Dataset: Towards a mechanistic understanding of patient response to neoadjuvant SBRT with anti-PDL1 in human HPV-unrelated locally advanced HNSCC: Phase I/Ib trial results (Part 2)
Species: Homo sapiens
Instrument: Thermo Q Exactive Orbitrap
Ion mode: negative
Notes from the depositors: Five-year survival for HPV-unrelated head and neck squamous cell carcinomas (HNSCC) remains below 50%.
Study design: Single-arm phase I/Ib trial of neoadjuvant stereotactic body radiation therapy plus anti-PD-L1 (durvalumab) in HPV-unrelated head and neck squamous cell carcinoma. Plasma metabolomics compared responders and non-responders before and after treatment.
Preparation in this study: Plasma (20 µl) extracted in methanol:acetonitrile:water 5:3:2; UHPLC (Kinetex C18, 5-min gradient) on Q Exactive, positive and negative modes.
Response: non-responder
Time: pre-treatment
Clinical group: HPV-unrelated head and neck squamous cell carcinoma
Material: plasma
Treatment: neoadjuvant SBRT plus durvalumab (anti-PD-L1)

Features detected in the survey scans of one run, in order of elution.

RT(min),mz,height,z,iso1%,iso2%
1.08,142.061,5.1e3,-,-,-
1.08,171.040,5.1e3,-,-,-
1.08,161.937,4.6e3,-,-,-
1.08,221.946,4.5e3,-,-,-
1.09,176.046,6.7e3,-,-,-
1.09,256.236,6.2e3,-,-,-
1.09,196.894,5.9e3,-,-,-
1.09,100.014,5.4e3,-,-,-
1.09,177.077,5.2e3,-,-,-
1.09,147.019,4.5e3,-,-,-
1.09,124.003,4.0e3,-,-,-
1.10,126.943,4.4e3,-,-,-
1.11,131.035,1.8e4,-,-,-
1.11,147.030,1.7e4,-,-,-
1.11,162.030,7.7e3,-,-,-
1.11,235.072,7.1e3,-,-,-
1.15,177.041,6.3e3,-,-,-
1.15,227.201,4.5e3,-,-,-
1.15,156.998,3.8e3,-,-,-
1.16,93.008,5.7e4,-,-,-
1.16,97.003,5.2e4,-,-,-
1.16,120.019,4.3e4,-,-,-
1.16,150.030,2.1e4,-,-,-
1.16,159.030,1.0e4,-,-,-
1.16,148.014,7.5e3,-,-,-
1.16,79.016,6.8e3,-,-,-
1.16,173.056,6.2e3,-,-,-
1.16,133.998,5.5e3,-,-,-
1.16,76.002,5.1e3,-,-,-
1.16,166.899,4.8e3,-,-,-
1.16,112.026,4.7e3,-,-,-
1.16,115.002,4.4e3,-,-,-
1.17,91.029,1.4e5,-,-,-
1.17,96.008,5.7e4,-,-,-
1.17,246.007,4.3e4,-,-,-
1.17,165.041,2.4e4,-,-,-
1.17,118.925,1.4e4,-,-,-
1.17,131.045,1.2e4,-,-,-
1.17,174.946,7.4e3,-,-,-
1.17,109.998,6.1e3,-,-,-
1.17,158.126,5.9e3,-,-,-
1.17,134.071,5.8e3,-,-,-
1.17,151.014,5.6e3,-,-,-
1.17,203.092,5.4e3,-,-,-
1.17,101.974,5.3e3,-,-,-
1.17,199.170,4.9e3,-,-,-
1.17,66.016,4.8e3,-,-,-
1.17,149.054,4.6e3,-,-,-
1.17,125.059,4.6e3,-,-,-
1.17,108.044,4.4e3,-,-,-
1.17,261.914,4.4e3,-,-,-
1.17,126.934,4.4e3,-,-,-
1.17,176.959,4.2e3,-,-,-
1.18,112.014,1.4e4,-,-,-
1.18,182.056,9.2e3,-,-,-
1.18,98.011,9.2e3,-,-,-
1.18,102.001,4.5e3,-,-,-
1.19,108.027,7.0e3,-,-,-
1.19,118.942,5.3e3,-,-,-
1.21,237.871,6.4e3,-,-,-
1.21,232.921,5.7e3,-,-,-
1.21,68.994,4.7e3,-,-,-
1.22,285.942,5.4e3,-,-,-
1.22,94.970,5.2e3,-,-,-
1.23,142.040,4.0e3,-,-,-
1.23,126.943,3.9e3,-,-,-
1.24,139.014,9.9e3,-,-,-
1.24,292.945,7.6e3,-,-,-
1.24,136.908,7.1e3,-,-,-
1.24,124.954,6.9e3,-,-,-
1.24,146.982,5.9e3,-,-,-
1.24,114.989,5.7e3,-,-,-
1.24,96.976,5.4e3,-,-,-
1.24,147.019,4.7e3,-,-,-
1.25,380.714,1.2e5,-,-,-
1.25,84.008,8.6e4,-,-,-
1.25,111.019,7.9e4,-,-,-
1.25,72.992,7.5e4,-,-,-
1.25,88.987,7.3e4,-,-,-
1.25,100.003,6.7e4,-,-,-
1.25,257.819,3.6e4,-,-,-
1.25,126.030,2.5e4,-,-,-
1.25,208.960,1.9e4,-,-,-
1.25,96.019,1.8e4,-,-,-
1.25,112.003,1.6e4,-,-,-
1.25,200.836,1.5e4,-,-,-
1.25,201.801,1.5e4,-,-,-
1.25,243.909,1.1e4,-,-,-
1.25,168.040,9.8e3,-,-,-
1.25,179.841,8.1e3,-,-,-
1.25,212.915,7.1e3,-,-,-
1.25,227.201,6.3e3,-,-,-
1.25,118.942,6.3e3,-,-,-
1.25,109.014,6.3e3,-,-,-
1.25,220.960,5.9e3,-,-,-
1.25,254.926,5.9e3,-,-,-
1.25,177.859,5.8e3,-,-,-
1.25,174.969,5.6e3,-,-,-
1.25,93.019,5.6e3,-,-,-
1.25,167.056,5.6e3,-,-,-
1.25,260.916,5.1e3,-,-,-
1.25,125.059,4.9e3,-,-,-
1.25,196.905,4.7e3,-,-,-
1.25,209.067,4.5e3,-,-,-
1.25,135.019,1.4e4,-,-,-
1.25,106.927,1.1e4,-,-,-
1.25,197.042,1.1e4,-,-,-
1.25,259.816,1.0e4,-,-,-
1.25,92.928,8.5e3,-,-,-
1.25,217.952,6.9e3,-,-,-
1.25,251.995,6.5e3,-,-,-
1.25,100.924,6.4e3,-,-,-
1.25,365.003,6.3e3,-,-,-
1.25,146.996,6.3e3,-,-,-
1.25,177.967,5.9e3,-,-,-
1.25,238.870,5.8e3,-,-,-
1.27,66.016,5.0e3,-,-,-
1.28,136.893,7.3e3,-,-,-
1.28,239.077,5.3e3,-,-,-
1.29,130.058,2.2e4,-,-,-
1.30,154.946,7.2e3,-,-,-
1.30,188.932,5.4e3,-,-,-
1.30,368.985,5.2e3,-,-,-
1.30,150.001,5.0e3,-,-,-
1.30,217.002,4.7e3,-,-,-
1.31,139.907,5.3e3,-,-,-
1.32,126.934,5.0e3,-,-,-
1.34,197.807,1.7e5,-,-,-
1.34,195.810,1.2e5,-,-,-
1.34,165.074,5.3e4,-,-,-
1.34,180.859,1.0e4,-,-,-
1.34,85.998,1.0e4,-,-,-
1.34,118.898,9.5e3,-,-,-
1.34,193.815,9.0e3,-,-,-
1.34,110.969,7.8e3,-,-,-
1.34,154.025,7.5e3,-,-,-
1.34,167.833,6.2e3,-,-,-
1.34,177.077,5.7e3,-,-,-
1.34,129.017,5.3e3,-,-,-
1.34,146.071,5.2e3,-,-,-
1.34,110.974,5.1e3,-,-,-
1.34,182.861,4.8e3,-,-,-
1.34,212.979,4.8e3,-,-,-
1.35,187.097,3.3e4,-,-,-
1.35,138.889,6.6e3,-,-,-
1.35,103.919,6.4e3,-,-,-
1.35,204.063,6.0e3,-,-,-
1.35,124.954,4.9e3,-,-,-
1.35,146.982,4.6e3,-,-,-
1.35,201.076,4.6e3,-,-,-
1.35,89.924,4.3e3,-,-,-
1.36,108.019,8.0e4,-,-,-
1.36,115.014,2.3e4,-,-,-
1.36,118.013,7.6e3,-,-,-
1.36,106.003,5.9e3,-,-,-
1.36,117.020,5.0e3,-,-,-
1.36,144.029,4.8e3,-,-,-
1.36,116.070,4.3e3,-,-,-
1.37,91.029,1.3e5,-,-,-
1.37,123.019,3.3e4,-,-,-
1.37,138.029,3.1e4,-,-,-
1.37,232.059,2.8e4,-,-,-
1.37,147.044,2.2e4,-,-,-
1.37,136.014,1.7e4,-,-,-
1.37,99.007,1.5e4,-,-,-
1.37,112.998,1.5e4,-,-,-
1.37,126.018,1.2e4,-,-,-
1.37,142.025,1.2e4,-,-,-
1.37,177.859,8.6e3,-,-,-
1.37,94.040,7.3e3,-,-,-
1.37,212.849,6.7e3,-,-,-
1.37,199.133,6.4e3,-,-,-
1.37,221.946,6.1e3,-,-,-
1.37,171.001,5.5e3,-,-,-
1.37,142.040,5.5e3,-,-,-
1.37,190.050,5.2e3,-,-,-
1.37,100.014,4.8e3,-,-,-
1.37,93.019,4.3e3,-,-,-
1.37,92.963,4.3e3,-,-,-
1.37,106.016,4.2e3,-,-,-
1.37,130.013,7.5e3,-,-,-
1.37,115.002,7.0e3,-,-,-
1.37,234.872,6.9e3,-,-,-
1.37,86.006,6.8e3,-,-,-
1.37,208.939,6.5e3,-,-,-
1.37,161.937,5.0e3,-,-,-
1.37,147.019,3.8e3,-,-,-
1.38,121.014,5.3e3,-,-,-
1.38,125.054,4.4e3,-,-,-
1.39,162.019,4.4e3,-,-,-
1.40,178.050,5.3e4,-,-,-
1.40,112.026,5.7e3,-,-,-
1.40,206.850,4.7e3,-,-,-
1.40,116.042,4.7e3,-,-,-
1.40,152.938,4.5e3,-,-,-
1.41,151.014,6.3e3,-,-,-
1.42,196.854,8.7e3,-,-,-
1.42,209.849,5.2e3,-,-,-
1.44,133.998,4.8e3,-,-,-
1.44,134.046,4.4e3,-,-,-
